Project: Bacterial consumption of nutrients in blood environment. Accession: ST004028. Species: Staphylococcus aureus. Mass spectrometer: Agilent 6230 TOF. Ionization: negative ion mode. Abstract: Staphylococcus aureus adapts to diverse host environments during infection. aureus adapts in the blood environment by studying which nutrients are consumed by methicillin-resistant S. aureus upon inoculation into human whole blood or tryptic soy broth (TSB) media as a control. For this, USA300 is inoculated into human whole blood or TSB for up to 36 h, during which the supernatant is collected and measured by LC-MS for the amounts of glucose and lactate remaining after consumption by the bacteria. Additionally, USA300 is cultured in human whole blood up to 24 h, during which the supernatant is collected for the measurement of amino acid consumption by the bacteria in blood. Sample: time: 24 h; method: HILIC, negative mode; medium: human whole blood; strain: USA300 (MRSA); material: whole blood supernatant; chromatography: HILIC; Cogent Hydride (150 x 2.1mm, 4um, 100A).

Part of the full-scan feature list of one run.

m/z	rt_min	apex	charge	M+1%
229.046	1.52	5.0e4	-	-
117.053	1.52	5.0e4	-	-
103.002	1.52	4.7e4	-	-
361.972	1.52	3.7e4	-	-
225.001	1.52	3.5e4	-	-
362.973	1.54	9.3e5	1	8
433.025	1.54	1.9e5	1	17
580.909	1.54	1.8e5	1	9
678.886	1.54	1.0e5	-	-
215.031	1.54	8.1e4	-	-
460.950	1.56	4.3e5	1	8
238.918	1.56	5.2e4	-	-
256.919	1.56	3.8e4	-	-
194.945	1.59	3.5e6	1	0
78.958	1.59	1.8e5	-	-
416.860	1.59	5.7e4	1	7
292.922	1.61	6.2e6	1	1
390.899	1.61	6.5e5	1	1
512.822	1.61	2.6e5	1	7
610.798	1.61	2.4e5	1	7
142.974	1.61	2.1e5	1	2
176.935	1.61	1.2e5	-	-
318.883	1.61	1.1e5	1	7
488.876	1.61	8.7e4	-	-
336.888	1.61	6.3e4	-	-
526.832	1.61	3.6e4	-	-
510.858	1.62	1.4e5	-	-
1017.971	1.62	4.5e4	-	-
412.881	1.64	1.8e5	-	-
187.002	1.64	8.8e4	-	-
308.019	1.64	6.3e4	-	-
144.922	1.66	8.4e4	1	16
649.151	1.66	6.9e4	-	-
89.023	1.66	5.3e4	-	-
769.109	1.66	4.8e4	1	26
867.086	1.66	3.4e4	-	-
551.174	1.71	3.8e5	1	26
514.110	1.71	4.8e4	-	-
650.228	1.71	4.2e4	1	32
191.018	1.72	6.2e6	1	7
294.004	1.72	7.8e5	-	-
323.017	1.72	1.0e5	1	15
246.987	1.72	8.7e4	-	-
334.881	1.72	8.0e4	-	-
147.028	1.72	7.8e4	-	-
295.003	1.72	7.2e4	-	-
307.005	1.72	6.9e4	-	-
174.038	1.72	6.1e4	-	-
511.940	1.72	6.0e4	-	-
261.038	1.72	5.0e4	-	-
489.958	1.72	5.0e4	-	-
205.033	1.72	5.0e4	-	-
272.016	1.72	4.6e4	-	-
391.981	1.72	4.5e4	-	-
325.010	1.72	3.8e4	-	-
306.938	1.72	3.5e4	-	-
196.027	1.74	5.6e5	1	8
199.036	1.74	4.9e5	1	7
149.008	1.74	1.9e5	-	-
111.007	1.74	7.3e4	-	-
226.054	1.74	7.0e4	-	-
452.106	1.74	6.8e4	-	-
296.003	1.74	5.6e4	-	-
393.068	1.74	4.7e4	1	20
256.913	1.74	4.2e4	-	-
432.856	1.74	3.9e4	-	-
183.041	1.76	1.9e5	1	8
147.064	1.76	1.8e5	-	-
339.198	1.76	1.2e5	1	23
254.912	1.76	9.5e4	-	-
352.889	1.76	8.0e4	-	-
753.233	1.76	6.4e4	1	34
157.023	1.76	5.1e4	-	-
272.923	1.76	4.8e4	-	-
273.014	1.76	4.4e4	-	-
609.916	1.76	3.5e4	-	-
311.167	1.77	4.5e5	1	22
395.128	1.77	4.4e5	1	19
325.182	1.77	3.5e5	1	22
297.151	1.77	1.8e5	1	20
252.986	1.77	1.7e5	-	-
119.034	1.77	1.4e5	-	-
155.009	1.77	1.3e5	1	8
635.169	1.77	8.4e4	1	27
254.979	1.77	7.4e4	-	-
733.146	1.77	6.1e4	1	27
87.007	1.77	3.5e4	-	-
409.144	1.79	1.1e6	1	21
423.160	1.79	8.7e5	1	23
437.175	1.79	3.2e5	1	24
288.997	1.79	6.6e4	-	-
302.014	1.79	4.0e4	-	-
207.012	1.81	5.8e4	1	13
304.991	1.82	4.9e4	-	-
489.200	1.82	4.3e4	-	-
397.127	1.82	3.5e4	-	-
503.203	1.82	3.5e4	-	-
222.967	1.86	6.4e4	-	-
1055.893	1.86	4.5e4	-	-
461.215	1.86	4.5e4	1	28
187.023	1.86	3.9e4	-	-
352.046	1.87	2.3e5	1	12
135.969	1.87	1.5e5	-	-
133.990	1.87	7.2e4	-	-
211.011	1.87	6.5e4	-	-
630.816	1.87	6.5e4	-	-
275.017	1.87	6.1e4	-	-
132.868	1.87	5.7e4	-	-
231.953	1.87	4.1e4	-	-
447.203	1.87	4.0e4	1	24
124.988	1.89	1.0e5	-	-
195.809	1.89	3.5e4	-	-
254.069	1.91	4.5e5	1	12
263.993	1.91	2.7e5	-	-
233.020	1.91	2.4e5	1	9
226.012	1.91	1.8e5	-	-
358.045	1.91	3.6e4	-	-
287.995	1.92	4.0e4	-	-
128.034	1.96	2.0e5	-	-
164.010	1.96	1.8e5	-	-
177.038	1.96	5.5e4	-	-
493.174	1.96	4.8e4	-	-
166.016	1.97	6.0e5	-	-
134.893	1.97	2.6e5	1	13
168.014	1.97	3.5e4	-	-
135.028	1.99	3.6e5	-	-
171.006	1.99	9.4e4	1	7
483.115	1.99	5.7e4	-	-
532.839	1.99	4.4e4	-	-
314.905	2.01	6.4e4	-	-
217.045	2.02	5.2e4	-	-
209.029	2.04	9.2e4	1	11
257.076	2.04	7.2e4	-	-
165.036	2.04	4.2e4	-	-
243.060	2.06	1.3e5	1	18
355.054	2.06	1.0e5	1	15
341.038	2.06	7.9e4	1	19
583.268	2.07	3.7e4	1	41
569.253	2.09	6.3e4	1	35
699.186	2.09	4.9e4	1	35
364.056	2.09	3.9e4	-	-
362.973	2.11	2.3e5	1	9
264.996	2.11	1.9e5	1	9
460.951	2.11	6.3e4	-	-
580.909	2.11	5.7e4	-	-
167.019	2.14	1.5e5	1	8
433.025	2.14	6.0e4	1	16
335.048	2.16	2.3e5	1	15
479.196	2.16	1.3e5	-	-
491.231	2.16	1.1e5	1	27
179.054	2.16	9.9e4	-	-
477.216	2.16	6.1e4	1	27
277.032	2.16	5.7e4	1	17
465.181	2.16	5.3e4	1	28
359.048	2.16	5.2e4	-	-
417.937	2.16	4.9e4	-	-
145.922	2.16	3.5e4	-	-
493.213	2.17	1.2e5	1	27
292.034	2.17	1.1e5	-	-
505.245	2.17	7.6e4	1	31
202.996	2.17	5.0e4	-	-
231.934	2.19	3.8e4	-	-
124.006	2.21	2.6e5	-	-
507.228	2.21	5.9e4	1	31
444.975	2.21	5.5e4	-	-
480.199	2.21	4.0e4	-	-
221.983	2.22	1.7e5	-	-
195.047	2.27	6.2e4	-	-
212.927	2.34	5.5e4	-	-
197.806	2.34	5.0e4	-	-
196.927	2.34	4.6e4	-	-
195.809	2.34	4.3e4	-	-
144.922	2.39	2.6e5	-	-
215.031	2.39	1.3e5	1	9
551.176	2.39	6.7e4	1	26
983.992	2.47	6.4e4	-	-
199.036	2.49	1.7e5	1	9
226.055	2.49	9.5e4	-	-
231.934	2.49	5.6e4	-	-
221.954	2.49	4.7e4	-	-
307.008	2.49	3.4e4	-	-
292.922	2.51	9.7e5	-	-
409.144	2.51	8.9e5	1	21
423.160	2.51	7.2e5	-	-
311.167	2.51	5.0e5	1	21
325.183	2.51	4.1e5	1	21
159.969	2.51	3.7e5	-	-
395.128	2.51	3.4e5	1	21
437.175	2.51	2.6e5	1	23
297.151	2.51	2.0e5	1	20
339.199	2.51	1.4e5	1	23
124.984	2.51	1.2e5	-	-
630.816	2.51	6.6e4	-	-
390.895	2.51	6.4e4	-	-
487.130	2.51	5.7e4	1	33
501.145	2.51	4.4e4	1	35
982.989	2.52	3.0e5	-	-
425.160	2.52	6.1e4	1	23
578.284	2.52	5.7e4	1	30
250.972	2.52	4.0e4	-	-
196.893	2.54	5.2e4	-	-
196.930	2.54	4.5e4	-	-
194.944	2.56	6.8e5	-	-
424.163	2.56	1.7e5	-	-
412.881	2.56	1.4e5	-	-
411.144	2.56	7.5e4	1	19
771.501	2.56	5.0e4	1	55
510.858	2.57	5.8e4	-	-
576.269	2.57	4.5e4	1	28
785.516	2.57	3.7e4	1	58
574.253	2.64	3.4e4	1	34
550.253	2.66	4.9e4	1	34
1065.925	2.69	4.0e4	-	-
294.004	2.71	1.4e5	1	9
391.102	2.71	3.7e4	1	19
551.085	2.71	3.5e4	-	-
196.920	2.72	4.6e4	-	-
453.103	2.72	4.1e4	1	16
196.027	2.79	1.1e5	-	-
532.839	2.84	5.5e4	-	-
135.026	2.84	3.8e4	-	-
314.904	2.87	5.4e4	-	-
142.977	2.89	4.7e5	-	-
434.862	2.89	3.8e4	-	-
652.798	2.96	3.6e4	-	-
196.924	3.01	5.5e4	1	12
175.980	3.02	8.1e4	-	-
155.864	3.06	5.4e4	-	-
61.988	3.12	3.3e6	-	-
153.867	3.12	8.2e4	-	-
237.974	3.12	6.0e4	-	-
234.988	3.19	5.3e4	-	-
601.138	3.22	5.4e4	1	26
539.137	3.24	5.6e4	1	24
221.974	3.29	5.3e4	-	-
124.006	3.31	6.7e4	-	-
182.031	3.41	8.3e4	-	-
496.306	3.46	6.3e4	-	-
255.028	3.46	5.1e4	-	-
522.321	3.49	1.1e5	1	38
136.944	3.51	6.9e4	-	-
495.302	3.52	1.6e5	-	-
497.302	3.52	7.0e4	1	32
219.958	3.62	4.8e4	-	-
216.923	3.62	4.2e4	-	-
735.453	3.62	4.2e4	-	-
762.472	3.62	4.1e4	1	54
161.967	3.67	9.4e4	-	-
237.958	3.74	8.6e4	-	-
242.051	3.76	5.3e4	-	-
221.953	3.77	7.0e4	-	-
215.029	3.79	1.2e5	1	11
214.925	3.79	1.2e5	-	-
276.907	3.81	7.2e4	-	-
292.911	3.86	1.6e5	-	-
294.898	3.86	9.3e4	1	17
239.944	3.86	9.1e4	-	-
319.917	3.86	7.2e4	-	-
241.940	3.86	3.7e4	-	-
146.969	3.91	2.2e5	-	-
514.323	3.94	5.4e4	1	29
317.921	3.94	4.6e4	-	-
487.304	3.96	1.2e5	1	29
196.931	3.96	8.4e4	-	-
192.939	3.96	6.1e4	-	-
301.925	3.96	3.9e4	-	-
826.558	4.12	1.0e5	-	-
816.529	4.12	4.5e4	1	49
827.562	4.17	5.0e4	-	-
98.971	4.19	1.4e5	-	-
828.571	4.21	4.3e4	-	-
213.963	4.24	6.4e4	-	-
214.953	4.29	5.9e4	-	-
339.032	4.32	9.9e4	1	14
212.963	4.37	7.8e5	-	-
792.530	4.39	3.9e4	1	53
144.976	4.41	5.5e5	-	-
802.559	4.41	1.1e5	1	50
100.967	4.41	8.9e4	-	-
126.986	4.41	7.0e4	-	-
208.938	4.41	4.5e4	-	-
354.915	4.42	7.0e4	-	-
145.976	4.42	3.8e4	-	-
274.943	4.44	1.8e5	-	-
239.994	4.44	4.3e4	-	-
140.985	4.46	4.0e4	-	-
336.926	4.46	3.4e4	1	22
210.968	4.47	1.0e6	-	-
311.037	4.47	8.6e4	1	14
267.010	4.49	1.4e5	-	-
297.020	4.51	4.1e4	-	-
711.219	4.56	9.7e4	1	30
281.026	4.57	2.7e5	1	11
701.190	4.57	1.3e5	1	27
779.206	4.57	5.2e4	1	32
665.213	4.57	3.4e4	1	27
239.946	4.66	7.4e4	-	-
263.069	4.67	9.6e4	1	16
134.890	4.67	7.8e4	-	-
237.955	4.67	6.8e4	-	-
299.047	4.67	4.5e4	-	-
132.029	4.69	3.9e5	1	7
355.135	4.69	8.1e4	-	-
370.913	4.69	7.3e4	1	19
217.009	4.69	4.0e4	-	-
290.939	4.71	2.7e5	1	13
328.116	4.71	1.3e5	-	-
288.946	4.71	9.6e4	-	-
211.969	4.71	8.8e4	-	-
352.921	4.71	6.7e4	1	16
251.029	4.71	6.2e4	-	-
330.114	4.71	4.2e4	-	-
272.950	4.72	2.4e5	1	14
132.867	4.72	7.7e4	-	-
406.133	4.72	6.5e4	-	-
146.044	4.72	6.3e4	-	-
270.954	4.72	5.5e4	-	-
573.318	4.74	1.7e5	1	38
197.962	4.74	1.4e5	-	-
197.042	4.74	7.4e4	-	-
170.023	4.76	7.6e4	-	-
159.075	4.76	6.0e4	-	-
649.512	4.76	5.4e4	1	39
813.470	4.76	4.7e4	1	50
204.966	4.76	4.6e4	-	-
300.052	4.76	4.2e4	-	-
249.039	4.77	2.3e5	1	9
226.044	4.77	1.3e5	-	-
223.043	4.77	5.8e4	-	-
237.086	4.77	5.6e4	1	17
112.040	4.77	4.6e4	-	-
248.039	4.79	2.0e6	-	-
129.975	4.79	6.9e4	-	-
134.046	4.81	5.2e5	1	8
180.051	4.81	3.6e5	-	-
119.035	4.81	1.6e5	1	8
181.049	4.81	4.2e4	-	-
180.971	4.84	3.1e5	1	4
588.896	5.19	1.6e5	-	-
656.883	5.19	1.3e5	1	13
1132.795	5.19	3.5e4	1	27
860.845	5.22	6.7e4	-	-
452.921	5.26	1.3e5	1	10
724.871	5.26	1.1e5	-	-
1064.807	5.26	4.1e4	-	-
996.820	5.30	4.8e4	1	21
792.858	5.35	9.2e4	-	-
928.833	5.35	5.7e4	-	-
608.316	5.74	3.7e4	1	36
459.325	5.75	1.2e5	1	36
540.329	5.75	5.3e4	1	29
676.304	5.75	3.4e4	1	31
520.908	6.04	1.6e5	1	11
791.488	6.07	5.8e4	1	40
723.501	6.09	1.1e5	1	44
316.946	6.20	1.2e5	-	-
384.934	6.22	1.7e5	-	-
672.857	6.65	4.8e4	1	21
740.845	6.65	4.2e4	-	-
604.870	6.74	5.4e4	1	16
536.882	6.74	5.2e4	1	15
468.895	6.84	4.6e4	-	-
688.831	6.87	3.7e4	-	-
400.908	6.95	4.8e4	-	-
620.844	6.99	4.0e4	-	-
248.038	7.30	4.9e4	-	-
134.046	7.32	4.0e4	-	-
723.501	7.60	4.1e4	1	46
500.843	7.67	3.4e4	-	-
348.894	7.95	4.5e4	-	-
280.906	7.95	4.3e4	-	-
949.670	8.37	6.7e4	1	60
416.882	8.54	3.7e4	-	-
552.856	8.74	3.8e4	-	-
484.869	8.92	3.8e4	-	-
620.844	8.92	3.4e4	1	18
316.946	9.02	4.5e4	1	10
468.895	9.05	3.9e4	-	-
332.920	9.14	5.5e4	-	-
536.883	9.14	3.5e4	1	15
321.081	9.38	3.6e4	-	-
239.015	9.43	5.0e4	-	-
347.096	9.45	3.5e5	1	16
337.075	9.45	3.9e4	-	-
233.098	9.50	6.8e4	1	15
279.108	9.52	1.3e5	-	-
128.958	9.95	2.1e5	-	-
196.946	10.08	1.4e5	-	-
262.089	10.08	4.4e4	-	-
330.077	10.22	5.9e4	-	-
700.480	10.23	3.6e4	-	-
459.325	10.25	1.5e5	1	39
505.331	10.25	1.4e5	1	36
699.476	10.28	6.6e4	-	-
573.318	10.30	7.8e4	1	40
100.967	10.37	4.9e4	-	-
745.482	10.37	3.9e4	-	-
218.936	10.63	3.6e4	-	-
264.933	10.80	1.4e5	-	-
279.108	11.00	5.7e4	1	19
